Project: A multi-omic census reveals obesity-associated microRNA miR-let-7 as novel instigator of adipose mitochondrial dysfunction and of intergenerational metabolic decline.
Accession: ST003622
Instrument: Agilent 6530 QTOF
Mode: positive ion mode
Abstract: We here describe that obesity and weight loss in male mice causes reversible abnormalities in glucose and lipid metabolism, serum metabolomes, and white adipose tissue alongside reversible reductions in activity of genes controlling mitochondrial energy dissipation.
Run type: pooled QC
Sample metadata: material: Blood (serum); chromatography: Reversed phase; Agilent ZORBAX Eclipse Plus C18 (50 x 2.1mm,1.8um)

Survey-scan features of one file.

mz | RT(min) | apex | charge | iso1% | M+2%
273.156 | 2.09 | 1.1e3 | - | - | -
189.007 | 2.09 | 1.0e3 | - | - | -
241.153 | 2.09 | 1.0e3 | - | - | -
156.056 | 2.09 | 8.6e2 | - | - | -
241.028 | 2.10 | 1.7e3 | 1 | 28 | -
322.049 | 2.10 | 1.4e3 | - | - | -
113.964 | 2.10 | 1.2e3 | - | - | -
199.998 | 2.11 | 2.0e3 | - | - | -
289.069 | 2.11 | 1.5e3 | - | - | -
191.024 | 2.11 | 1.1e3 | - | - | -
122.965 | 2.11 | 1.0e3 | - | - | -
311.048 | 2.12 | 1.3e3 | - | - | -
130.047 | 2.12 | 1.1e3 | - | - | -
116.070 | 2.12 | 9.3e2 | - | - | -
216.045 | 2.12 | 7.6e2 | - | - | -
243.095 | 2.12 | 3.1e3 | - | - | -
167.013 | 2.13 | 1.8e3 | - | - | -
163.060 | 2.13 | 8.9e2 | - | - | -
147.111 | 2.13 | 7.9e2 | - | - | -
443.128 | 2.13 | 3.1e3 | 1 | 26 | -
574.162 | 2.13 | 1.2e3 | - | - | -
308.052 | 2.13 | 1.1e3 | - | - | -
224.128 | 2.13 | 1.0e3 | - | - | -
159.026 | 2.14 | 1.6e3 | - | - | -
511.174 | 2.14 | 1.1e3 | - | - | -
369.015 | 2.14 | 9.5e2 | - | - | -
537.165 | 2.14 | 2.3e3 | - | - | -
215.139 | 2.14 | 1.2e3 | - | - | -
353.039 | 2.14 | 7.8e2 | - | - | -
109.076 | 2.14 | 7.7e2 | - | - | -
367.148 | 2.14 | 7.4e2 | - | - | -
358.982 | 2.14 | 7.1e2 | - | - | -
408.148 | 2.15 | 4.2e3 | 1 | 18 | -
270.091 | 2.15 | 3.6e3 | 1 | 14 | -
575.127 | 2.15 | 2.0e3 | 1 | 35 | -
369.011 | 2.15 | 1.1e3 | - | - | -
130.044 | 2.15 | 1.1e3 | - | - | -
277.145 | 2.16 | 1.3e3 | - | - | -
367.153 | 2.16 | 1.1e3 | - | - | -
309.045 | 2.16 | 7.4e2 | - | - | -
389.129 | 2.16 | 7.2e2 | - | - | -
404.130 | 2.16 | 3.0e3 | - | - | -
207.987 | 2.16 | 8.2e2 | - | - | -
241.157 | 2.17 | 8.1e2 | - | - | -
234.134 | 2.18 | 1.4e3 | - | - | -
130.048 | 2.18 | 1.0e3 | - | - | -
223.992 | 2.18 | 9.7e2 | - | - | -
144.061 | 2.18 | 7.3e2 | - | - | -
96.963 | 2.18 | 7.2e2 | - | - | -
159.966 | 2.19 | 7.3e2 | - | - | -
147.046 | 2.19 | 1.9e3 | - | - | -
195.993 | 2.19 | 9.3e2 | - | - | -
174.037 | 2.19 | 6.9e2 | - | - | -
164.075 | 2.20 | 3.6e3 | - | - | -
147.073 | 2.20 | 1.8e3 | - | - | -
199.994 | 2.20 | 7.1e2 | - | - | -
139.965 | 2.21 | 1.1e3 | - | - | -
326.088 | 2.21 | 9.8e2 | - | - | -
193.929 | 2.21 | 7.0e2 | - | - | -
147.110 | 2.22 | 9.7e2 | - | - | -
136.049 | 2.22 | 3.5e3 | - | - | -
224.127 | 2.22 | 1.0e3 | - | - | -
152.024 | 2.22 | 9.7e2 | - | - | -
184.028 | 2.22 | 7.6e2 | - | - | -
140.962 | 2.22 | 7.6e2 | - | - | -
419.310 | 2.22 | 7.4e2 | - | - | -
186.075 | 2.23 | 1.1e3 | - | - | -
241.025 | 2.23 | 8.1e2 | - | - | -
128.069 | 2.23 | 7.3e2 | - | - | -
149.019 | 2.23 | 2.5e3 | - | - | -
188.051 | 2.23 | 1.5e3 | - | - | -
216.045 | 2.23 | 1.2e3 | - | - | -
162.112 | 2.23 | 1.0e3 | - | - | -
127.038 | 2.24 | 1.7e3 | - | - | -
131.930 | 2.24 | 1.7e3 | - | - | -
174.954 | 2.24 | 1.0e3 | - | - | -
83.061 | 2.24 | 8.9e2 | - | - | -
146.075 | 2.24 | 8.7e2 | - | - | -
168.060 | 2.24 | 8.5e2 | - | - | -
181.989 | 2.25 | 9.7e2 | - | - | -
224.999 | 2.25 | 7.1e2 | - | - | -
122.964 | 2.25 | 1.1e3 | - | - | -
159.063 | 2.27 | 1.1e3 | - | - | -
85.029 | 2.27 | 1.1e3 | - | - | -
183.986 | 2.27 | 1.1e3 | - | - | -
205.051 | 2.27 | 7.0e2 | - | - | -
240.120 | 2.27 | 1.5e3 | - | - | -
182.083 | 2.27 | 1.0e3 | - | - | -
195.992 | 2.27 | 8.5e2 | - | - | -
178.123 | 2.28 | 1.3e3 | - | - | -
151.034 | 2.28 | 1.3e3 | - | - | -
129.053 | 2.28 | 8.8e2 | - | - | -
156.040 | 2.29 | 1.1e3 | - | - | -
154.968 | 2.29 | 1.1e3 | - | - | -
223.991 | 2.29 | 1.1e3 | - | - | -
129.057 | 2.29 | 1.1e3 | - | - | -
149.985 | 2.29 | 7.0e2 | - | - | -
193.929 | 2.30 | 7.7e2 | - | - | -
132.194 | 2.30 | 7.5e2 | - | - | -
260.152 | 2.30 | 7.4e2 | - | - | -
142.961 | 2.31 | 1.1e3 | - | - | -
268.105 | 2.31 | 1.1e3 | - | - | -
157.084 | 2.32 | 2.2e3 | - | - | -
43.018 | 2.32 | 7.6e2 | - | - | -
307.047 | 2.32 | 7.2e2 | - | - | -
207.984 | 2.32 | 7.1e2 | - | - | -
135.101 | 2.32 | 2.2e3 | - | - | -
117.090 | 2.32 | 1.1e3 | - | - | -
162.112 | 2.32 | 8.3e2 | - | - | -
243.135 | 2.33 | 2.3e3 | - | - | -
167.013 | 2.33 | 1.7e3 | - | - | -
205.064 | 2.33 | 8.0e2 | - | - | -
370.160 | 2.33 | 3.2e3 | - | - | -
370.158 | 2.34 | 3.2e3 | - | - | -
230.159 | 2.34 | 9.6e2 | - | - | -
139.964 | 2.34 | 9.3e2 | - | - | -
140.961 | 2.34 | 8.7e2 | - | - | -
386.131 | 2.34 | 7.6e2 | - | - | -
464.080 | 2.34 | 2.2e3 | - | - | -
90.508 | 2.35 | 1.1e3 | - | - | -
224.131 | 2.35 | 1.0e3 | - | - | -
221.093 | 2.35 | 3.9e3 | - | - | -
156.051 | 2.35 | 8.5e2 | - | - | -
274.127 | 2.36 | 2.3e3 | - | - | -
224.128 | 2.36 | 1.4e3 | - | - | -
197.996 | 2.37 | 7.4e2 | - | - | -
136.050 | 2.38 | 2.8e3 | - | - | -
266.027 | 2.38 | 9.9e2 | - | - | -
224.998 | 2.38 | 7.4e2 | - | - | -
199.998 | 2.38 | 1.7e3 | - | - | -
186.073 | 2.38 | 1.1e3 | - | - | -
419.317 | 2.38 | 9.0e2 | - | - | -
163.062 | 2.38 | 8.0e2 | - | - | -
216.045 | 2.39 | 2.2e3 | - | - | -
188.050 | 2.39 | 2.1e3 | - | - | -
189.010 | 2.39 | 1.1e3 | - | - | -
198.092 | 2.39 | 7.2e2 | - | - | -
149.018 | 2.39 | 2.9e3 | - | - | -
233.060 | 2.39 | 2.6e3 | - | - | -
156.048 | 2.39 | 1.3e3 | - | - | -
241.025 | 2.39 | 9.8e2 | - | - | -
194.120 | 2.39 | 9.6e2 | - | - | -
204.123 | 2.40 | 1.0e3 | - | - | -
219.037 | 2.40 | 7.7e2 | - | - | -
197.999 | 2.40 | 7.5e2 | - | - | -
130.045 | 2.41 | 9.6e2 | - | - | -
223.990 | 2.41 | 1.1e3 | - | - | -
262.168 | 2.41 | 9.6e2 | - | - | -
694.142 | 2.42 | 8.5e2 | - | - | -
180.992 | 2.42 | 7.1e2 | - | - | -
943.990 | 2.43 | 1.7e3 | 1 | 24 | -
152.024 | 2.43 | 1.0e3 | - | - | -
185.038 | 2.43 | 8.6e2 | - | - | -
160.079 | 2.43 | 1.7e3 | - | - | -
96.962 | 2.43 | 8.0e2 | - | - | -
145.050 | 2.45 | 1.8e3 | - | - | -
110.012 | 2.45 | 1.3e3 | - | - | -
230.102 | 2.45 | 7.3e2 | - | - | -
156.043 | 2.46 | 1.5e3 | - | - | -
124.087 | 2.46 | 1.2e3 | - | - | -
146.076 | 2.46 | 8.2e2 | - | - | -
127.040 | 2.46 | 7.7e2 | - | - | -
154.971 | 2.46 | 1.0e3 | - | - | -
184.985 | 2.46 | 1.0e3 | - | - | -
241.154 | 2.47 | 1.3e3 | - | - | -
230.099 | 2.47 | 1.0e3 | - | - | -
68.994 | 2.47 | 9.1e2 | - | - | -
98.078 | 2.47 | 8.4e2 | - | - | -
167.013 | 2.47 | 1.7e3 | - | - | -
151.035 | 2.47 | 1.3e3 | - | - | -
959.965 | 2.47 | 1.2e3 | - | - | -
207.985 | 2.47 | 7.4e2 | - | - | -
88.510 | 2.47 | 7.0e2 | - | - | -
259.127 | 2.48 | 2.4e3 | - | - | -
441.297 | 2.48 | 7.3e2 | - | - | -
181.988 | 2.49 | 8.7e2 | - | - | -
162.113 | 2.49 | 8.0e2 | - | - | -
197.995 | 2.49 | 8.4e2 | - | - | -
316.000 | 2.50 | 3.3e3 | - | - | -
128.071 | 2.51 | 1.2e3 | - | - | -
159.001 | 2.51 | 1.0e3 | - | - | -
131.070 | 2.51 | 1.0e3 | - | - | -
140.964 | 2.51 | 7.6e2 | - | - | -
207.983 | 2.51 | 7.2e2 | - | - | -
469.105 | 2.51 | 1.0e3 | - | - | -
168.064 | 2.52 | 7.1e2 | - | - | -
209.040 | 2.53 | 1.7e3 | - | - | -
90.008 | 2.53 | 7.3e2 | - | - | -
183.102 | 2.54 | 1.2e3 | - | - | -
103.039 | 2.54 | 3.3e3 | - | - | -
87.045 | 2.54 | 1.4e3 | - | - | -
218.996 | 2.54 | 1.3e3 | - | - | -
174.959 | 2.54 | 8.9e2 | - | - | -
147.068 | 2.55 | 3.6e3 | - | - | -
119.072 | 2.55 | 3.5e3 | - | - | -
218.991 | 2.55 | 1.2e3 | - | - | -
130.043 | 2.55 | 9.8e2 | - | - | -
193.929 | 2.55 | 7.7e2 | - | - | -
203.137 | 2.55 | 7.2e2 | - | - | -
133.089 | 2.56 | 2.8e3 | - | - | -
